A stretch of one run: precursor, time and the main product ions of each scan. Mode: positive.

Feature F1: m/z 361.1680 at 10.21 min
1. 139.0070		12
2. 140.9929		15
3. 144.0067		10
4. 157.0132		11
5. 166.9994		15
6. 170.9984		11
7. 171.0370		11
8. 174.9902		13
9. 175.0251		11
10. 179.0064		24
11. 179.0348		10
12. 181.0139		14
13. 183.0150		15
14. 185.0127		11
15. 191.0075		15
16. 197.0459		11
17. 198.9886		15
18. 203.0264		20
19. 207.0698		11
20. 223.0242		18
21. 226.0499		20
22. 227.0346		10
23. 229.0303		11
24. 231.0325		10
25. 233.0573		12
26. 235.0283		18
27. 237.0959		10
28. 241.0099		11
29. 241.0440		11
30. 249.0424		21
31. 263.0545		15
32. 264.0577		20
33. 265.0694		32
34. 319.1477		10
35. 359.1526		16
36. 361.1658		100

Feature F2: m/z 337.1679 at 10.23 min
1. 128.9834		7
2. 130.9996		5
3. 140.9890		8
4. 143.0049		6
5. 152.9926		7
6. 153.9930		5
7. 155.0018		8
8. 157.0172		6
9. 170.9929		8
10. 171.0303		6
11. 174.9911		15
12. 176.9840		7
13. 183.0298		5
14. 185.0173		7
15. 185.0412		5
16. 189.0054		29
17. 190.9997		8
18. 193.0318		5
19. 195.0430		5
20. 195.0694		5
21. 199.0053		9
22. 199.0243		9
23. 201.0094		6
24. 203.0194		11
25. 205.0178		4
26. 207.0398		5
27. 209.0490		5
28. 223.0336		4
29. 223.1028		5
30. 225.0417		5
31. 226.0477		8
32. 227.0121		5
33. 239.0584		13
34. 243.0561		7
35. 335.1540		15
36. 337.1704		100

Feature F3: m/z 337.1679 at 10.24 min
1. 131.0014		5
2. 140.9851		7
3. 142.9984		4
4. 153.0193		7
5. 155.0024		4
6. 157.0092		3
7. 159.0111		3
8. 165.0260		3
9. 167.0051		3
10. 174.9931		8
11. 179.0130		3
12. 181.0535		5
13. 183.0107		4
14. 183.0309		7
15. 185.0092		5
16. 185.0433		4
17. 186.9857		5
18. 189.0081		20
19. 190.9991		6
20. 194.9992		4
21. 198.0221		4
22. 199.0063		4
23. 199.0235		7
24. 201.0047		10
25. 203.0212		14
26. 205.0194		5
27. 211.0020		3
28. 213.0020		3
29. 213.0459		7
30. 223.1040		4
31. 225.0419		16
32. 229.0408		3
33. 239.0554		8
34. 253.0751		5
35. 335.1551		4
36. 337.1668		100

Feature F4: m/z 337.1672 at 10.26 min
1. 130.9998		6
2. 140.9885		3
3. 143.0017		5
4. 153.0191		3
5. 154.9705		3
6. 155.0028		3
7. 157.0162		3
8. 169.0154		5
9. 170.9931		4
10. 171.0144		4
11. 171.0290		5
12. 174.9914		11
13. 176.9858		3
14. 181.0194		4
15. 183.0338		8
16. 184.9810		4
17. 185.0098		5
18. 189.0048		10
19. 190.0092		3
20. 195.0285		3
21. 201.0074		3
22. 203.0216		11
23. 211.0250		3
24. 213.0128		3
25. 219.0361		3
26. 221.0863		3
27. 225.0450		5
28. 226.0507		3
29. 227.0635		3
30. 239.0606		9
31. 251.0523		3
32. 255.0846		3
33. 257.0796		4
34. 307.1158		3
35. 335.1508		7
36. 337.1674		100

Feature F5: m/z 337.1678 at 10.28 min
1. 140.9842		6
2. 141.9841		3
3. 153.0234		9
4. 157.0164		8
5. 159.0080		7
6. 164.9994		6
7. 167.0313		5
8. 169.0191		7
9. 170.9992		6
10. 174.9897		15
11. 185.0125		9
12. 185.0544		5
13. 188.9751		3
14. 189.0064		12
15. 191.0032		11
16. 193.0300		4
17. 197.0486		5
18. 198.9970		3
19. 199.0197		7
20. 201.0058		8
21. 203.0209		14
22. 205.0176		3
23. 207.0212		7
24. 213.0142		6
25. 213.0401		4
26. 217.0297		3
27. 226.0537		4
28. 239.0591		4
29. 240.0593		3
30. 241.0601		7
31. 243.0590		4
32. 253.0836		3
33. 279.0848		7
34. 335.1589		4
35. 335.2912		3
36. 337.1679		100

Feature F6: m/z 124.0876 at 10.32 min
1. 102.9540		24
2. 115.9634		69
3. 124.0851		100

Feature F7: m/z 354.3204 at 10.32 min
1. 77.0057		23
2. 85.1014		11
3. 93.0394		16
4. 95.0850		13
5. 101.0331		18
6. 111.1124		22
7. 115.0337		28
8. 116.0384		14
9. 117.9893		10
10. 118.0844		26
11. 131.0874		10
12. 147.0839		10
13. 186.9409		12
14. 189.2157		17
15. 189.9490		12
16. 199.9384		17
17. 212.1943		11
18. 222.2327		15
19. 230.1315		16
20. 233.0495		10
21. 246.2319		14
22. 263.8907		16
23. 273.1658		14
24. 277.8561		12
25. 283.2391		14
26. 295.2783		13
27. 296.1026		10
28. 313.2910		22
29. 329.7268		12
30. 331.3036		95
31. 332.3074		20
32. 333.2857		13
33. 349.3153		29
34. 352.2171		11
35. 352.2620		11
36. 354.3187		100

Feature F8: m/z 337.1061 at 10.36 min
1. 80.9478		14
2. 99.0789		7
3. 99.9862		13
4. 130.9963		8
5. 134.9599		6
6. 143.0046		6
7. 145.9776		10
8. 153.0231		5
9. 172.0292		6
10. 178.0861		4
11. 182.9055		6
12. 184.9408		5
13. 186.9861		6
14. 199.0017		5
15. 201.8776		7
16. 203.8811		6
17. 209.1301		5
18. 210.9879		7
19. 218.8665		5
20. 222.8783		5
21. 227.0414		5
22. 228.8596		6
23. 238.8979		6
24. 256.8996		5
25. 264.8961		4
26. 268.0340		8
27. 272.9203		14
28. 290.9448		5
29. 293.2054		5
30. 312.8695		6
31. 312.8972		10
32. 312.9240		9
33. 313.8755		8
34. 335.0984		6
35. 335.2964		7
36. 337.1074		100

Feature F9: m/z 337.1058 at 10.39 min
1. 135.0827		9
2. 138.9160		6
3. 168.9993		9
4. 188.9906		7
5. 191.1071		7
6. 202.9968		7
7. 203.8790		10
8. 212.8654		10
9. 215.0212		6
10. 215.8720		5
11. 237.0315		6
12. 238.8639		6
13. 238.9183		7
14. 254.9438		7
15. 265.0182		4
16. 278.9324		4
17. 293.8739		6
18. 294.8963		5
19. 294.9193		5
20. 308.8983		5
21. 312.9308		5
22. 319.1432		6
23. 335.2191		5
24. 337.1050		100

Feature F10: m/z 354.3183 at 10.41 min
1. 83.0884		8
2. 94.9897		7
3. 99.0624		7
4. 109.1015		13
5. 113.0775		7
6. 121.0699		7
7. 131.0943		12
8. 139.1082		8
9. 181.1285		5
10. 197.1707		6
11. 205.1062		9
12. 217.9409		6
13. 246.2304		6
14. 255.0335		8
15. 261.9265		6
16. 262.0477		7
17. 281.9127		11
18. 282.0584		8
19. 284.8044		5
20. 285.2599		5
21. 289.8791		6
22. 295.2832		6
23. 298.8611		6
24. 308.8861		6
25. 309.8289		6
26. 313.2950		12
27. 315.8790		7
28. 316.1956		6
29. 324.0850		8
30. 331.3001		100
31. 332.3072		14
32. 338.2495		11
33. 349.3109		6
34. 352.2549		8
35. 352.3882		9
36. 354.3195		77

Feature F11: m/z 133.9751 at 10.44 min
1. 87.0971		11
2. 92.9445		11
3. 113.0128		13
4. 115.9622		100
5. 117.9536		11
6. 118.1319		15
7. 129.8885		11
8. 133.9766		31

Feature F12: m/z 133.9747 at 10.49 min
1. 86.0944		9
2. 88.0221		11
3. 101.0084		13
4. 110.0115		12
5. 113.0174		10
6. 115.9647		100
7. 119.0831		15

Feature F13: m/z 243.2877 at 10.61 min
1. 83.0837		48
2. 85.1013		36
3. 95.0859		17
4. 97.1023		15
5. 99.1165		19
6. 132.0961		18
7. 152.9998		18
8. 157.1252		25
9. 183.9398		26
10. 224.2372		39
11. 230.8514		16
12. 234.9140		19
13. 238.8718		15
14. 241.1180		18
15. 243.2897		100

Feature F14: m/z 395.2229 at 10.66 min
1. 140.9794		9
2. 142.9993		12
3. 157.0130		10
4. 167.0349		9
5. 169.0565		7
6. 171.0005		9
7. 173.0150		23
8. 174.9625		8
9. 174.9880		27
10. 177.0113		14
11. 179.0024		10
12. 181.0565		13
13. 186.9842		12
14. 189.0065		31
15. 191.0078		15
16. 199.0337		7
17. 203.0228		12
18. 209.0144		8
19. 209.0789		14
20. 313.1645		22
21. 330.9535		9
22. 331.1740		29
23. 333.1699		17
24. 349.1842		39
25. 351.1761		9
26. 352.1867		10
27. 353.2868		43
28. 353.3871		8
29. 367.1991		100
30. 368.1998		12
31. 369.1967		16
32. 372.2068		95
33. 375.2118		8
34. 390.2187		19
35. 393.2167		10
36. 393.3047		16

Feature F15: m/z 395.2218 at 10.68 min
1. 116.9789		19
2. 131.0013		21
3. 140.9837		18
4. 142.9992		19
5. 145.0148		14
6. 155.0397		13
7. 156.9807		22
8. 167.0061		16
9. 174.9912		46
10. 176.9998		15
11. 184.9890		17
12. 185.0093		27
13. 189.0068		31
14. 191.0063		14
15. 191.0260		22
16. 193.0145		13
17. 195.0699		29
18. 203.0219		15
19. 205.0211		13
20. 213.0352		18
21. 253.0719		14
22. 313.1673		36
23. 315.1713		14
24. 331.1775		71
25. 333.0518		15
26. 333.1769		22
27. 349.1935		100
28. 351.1721		19
29. 353.2820		61
30. 354.2805		14
31. 367.1315		18
32. 367.2031		93
33. 368.2034		17
34. 369.2014		41
35. 372.2048		91
36. 374.2056		30

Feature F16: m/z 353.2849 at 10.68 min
1. 93.0381		9
2. 97.0989		9
3. 99.0629		6
4. 113.0283		13
5. 115.0376		11
6. 118.9634		9
7. 129.0721		9
8. 150.1021		8
9. 161.0226		10
10. 174.9868		8
11. 196.8961		13
12. 223.1747		7
13. 230.1393		8
14. 243.9006		9
15. 251.0902		8
16. 292.2611		17
17. 293.0855		8
18. 295.2977		8
19. 304.7829		5
20. 310.3412		7
21. 313.1676		6
22. 313.2876		12
23. 314.1176		8
24. 321.0685		5
25. 331.2175		10
26. 331.3024		36
27. 332.1762		8
28. 332.3050		53
29. 333.3520		5
30. 335.1084		6
31. 338.3466		9
32. 349.3217		6
33. 351.1477		7
34. 351.2581		8
35. 351.2922		31
36. 353.2862		100

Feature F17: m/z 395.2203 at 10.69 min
1. 116.9702		17
2. 130.9995		40
3. 133.9824		16
4. 134.9821		13
5. 135.1193		17
6. 172.0398		14
7. 175.9946		17
8. 177.0041		15
9. 187.0043		15
10. 189.0042		53
11. 190.9990		18
12. 192.0035		17
13. 203.0256		27
14. 205.0173		14
15. 209.0785		22
16. 219.0199		15
17. 229.0759		18
18. 315.1583		16
19. 331.1824		53
20. 349.1869		100
21. 350.1900		25
22. 351.1851		18
23. 353.2900		25
24. 354.1888		21
25. 354.7906		14
26. 367.2027		82
27. 368.1992		16
28. 369.2011		50
29. 370.1917		20
30. 372.2016		59
31. 373.2096		20
32. 374.2021		39
33. 374.8438		16
34. 390.2136		35
35. 391.2290		15
36. 395.2225		22

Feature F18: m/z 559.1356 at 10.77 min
1. 93.0544		5
2. 172.0851		3
3. 184.0700		3
4. 201.0784		4
5. 207.0415		3
6. 218.1309		4
7. 225.0145		3
8. 225.0380		10
9. 226.0709		4
10. 230.8888		3
11. 237.0959		3
12. 246.0467		4
13. 266.9427		3
14. 269.0443		5
15. 274.2745		4
16. 281.0494		4
17. 287.0048		5
18. 298.0734		5
19. 300.0989		5
20. 326.9715		5
21. 327.0213		3
22. 362.0226		4
23. 371.1125		4
24. 373.1012		10
25. 374.0874		4
26. 389.8835		4
27. 399.2216		4
28. 431.2224		3
29. 478.3367		4
30. 479.3361		4
31. 484.6990		3
32. 505.7655		4
33. 550.0372		3
34. 556.7989		4
35. 557.3704		6
36. 559.1293		100

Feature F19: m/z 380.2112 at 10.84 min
1. 111.0831		8
2. 153.0153		8
3. 155.0258		7
4. 156.9866		8
5. 157.0204		8
6. 167.0377		12
7. 171.0383		6
8. 173.0320		7
9. 174.9906		8
10. 175.0002		11
11. 177.0064		8
12. 178.9830		9
13. 181.0577		10
14. 182.0557		7
15. 185.0128		19
16. 189.0066		36
17. 195.0748		6
18. 199.0285		15
19. 203.0235		16
20. 239.1197		7
21. 241.0627		12
22. 245.0585		8
23. 249.0955		7
24. 262.0775		7
25. 296.9133		8
26. 303.1330		8
27. 337.1664		18
28. 339.1841		44
29. 340.1850		16
30. 341.1797		15
31. 357.1895		100
32. 357.7912		7
33. 358.1930		28
34. 359.1951		19
35. 361.3890		7
36. 380.2060		16

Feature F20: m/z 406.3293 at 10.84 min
1. 125.0003		3
2. 127.0725		2
3. 151.0424		3
4. 195.0459		3
5. 195.1231		2
6. 203.0346		3
7. 236.9412		2
8. 239.0372		3
9. 240.0372		2
10. 241.0510		5
11. 245.0061		3
12. 246.0011		3
13. 252.1639		3
14. 253.0176		5
15. 270.9269		2
16. 273.0785		4
17. 321.0755		3
18. 328.1002		3
19. 329.0139		4
20. 329.0654		3
21. 334.2757		5
22. 336.1685		4
23. 339.1970		2
24. 339.2209		5
25. 347.1665		5
26. 357.2256		3
27. 360.3163		10
28. 361.3239		11
29. 363.1187		4
30. 367.0948		2
31. 382.8246		3
32. 384.8544		2
33. 385.0063		2
34. 399.7436		4
35. 404.1525		2
36. 406.3275		100

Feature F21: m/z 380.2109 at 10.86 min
1. 120.1305		13
2. 131.0021		18
3. 140.9915		13
4. 145.1058		10
5. 157.0147		22
6. 159.0302		17
7. 171.0324		15
8. 174.9944		17
9. 185.0106		30
10. 189.0037		24
11. 191.0041		13
12. 200.9940		10
13. 203.0232		14
14. 205.0180		18
15. 226.0356		9
16. 249.1163		10
17. 251.1346		9
18. 252.2502		9
19. 265.1479		12
20. 275.0920		10
21. 275.9562		9
22. 301.7747		14
23. 337.1683		18
24. 339.1819		43
25. 340.1868		27
26. 341.1920		12
27. 342.1779		9
28. 343.1748		15
29. 355.1913		18
30. 357.1440		10
31. 357.1925		100
32. 358.1950		20
33. 359.1877		17
34. 360.1889		17
35. 378.3639		9
36. 380.2154		11

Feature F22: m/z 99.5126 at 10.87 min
1. 78.9993		78
2. 88.2435		36
3. 88.5025		94
4. 88.6010		100
5. 97.0070		92
6. 99.5107		67

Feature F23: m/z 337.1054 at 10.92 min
1. 101.0606		7
2. 112.0109		3
3. 162.8910		9
4. 174.9872		6
5. 178.8883		7
6. 188.9819		7
7. 199.1334		7
8. 203.0501		5
9. 204.9582		5
10. 208.0864		5
11. 218.8668		5
12. 221.8803		3
13. 242.8432		5
14. 270.8316		5
15. 290.8398		5
16. 291.8539		3
17. 294.9083		12
18. 296.8987		5
19. 298.8975		5
20. 308.8971		8
21. 312.9211		4
22. 316.8505		5
23. 335.0079		8
24. 335.1891		4
25. 335.2298		11
26. 335.2570		6
27. 337.1074		100

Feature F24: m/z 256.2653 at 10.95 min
1. 95.0869		9
2. 97.0630		13
3. 121.0928		9
4. 139.9902		23
5. 187.1252		5
6. 193.0978		10
7. 221.1514		10
8. 233.9017		8
9. 239.9000		13
10. 251.9065		9
11. 256.2667		100

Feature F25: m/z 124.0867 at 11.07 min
1. 116.9813		13
2. 124.0894		100

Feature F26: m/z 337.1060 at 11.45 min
1. 134.9993		7
2. 175.0351		8
3. 181.1636		10
4. 213.0167		10
5. 223.8933		6
6. 224.8694		8
7. 243.8674		8
8. 251.1062		7
9. 272.9166		12
10. 279.2188		8
11. 292.8396		12
12. 295.9954		10
13. 296.9174		12
14. 300.8084		18
15. 312.9053		14
16. 335.2116		6
17. 337.1055		100

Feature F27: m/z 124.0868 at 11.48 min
1. 115.9661		9
2. 124.0881		100

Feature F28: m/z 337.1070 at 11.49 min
1. 111.1157		3
2. 119.1166		7
3. 121.0272		7
4. 135.1180		7
5. 184.8928		10
6. 184.9426		6
7. 203.8865		7
8. 219.8631		4
9. 241.8774		5
10. 242.8551		5
11. 254.8992		5
12. 264.9007		5
13. 294.0833		7
14. 294.9039		3
15. 312.8048		5
16. 335.2098		7
17. 337.1095		100

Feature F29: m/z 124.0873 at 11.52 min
1. 97.0272		12
2. 124.0871		100

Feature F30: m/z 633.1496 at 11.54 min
1. 80.9493		2
2. 87.0424		3
3. 93.0554		2
4. 167.0573		2
5. 223.0629		6
6. 224.0639		2
7. 225.0466		3
8. 226.0395		1
9. 227.0339		2
10. 228.9921		1
11. 230.0343		2
12. 281.9847		2
13. 285.0069		3
14. 285.0359		1
15. 286.0120		2
16. 287.0051		5
17. 299.0621		3
18. 300.0624		2
19. 301.0632		1
20. 321.0042		1
21. 355.0696		3
22. 356.0632		2
23. 357.0717		7
24. 359.0645		2
25. 361.0287		2
26. 371.1070		7
27. 372.0992		8
28. 373.0956		12
29. 374.1088		4
30. 418.2494		1
31. 447.1183		4
32. 549.0646		1
33. 586.4473		2
34. 629.7621		1
35. 631.4076		2
36. 633.1507		100

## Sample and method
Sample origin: Mus musculus
Mass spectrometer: maXis
This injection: material: liver; treatment: poly I:C, no Streptococcus
Study: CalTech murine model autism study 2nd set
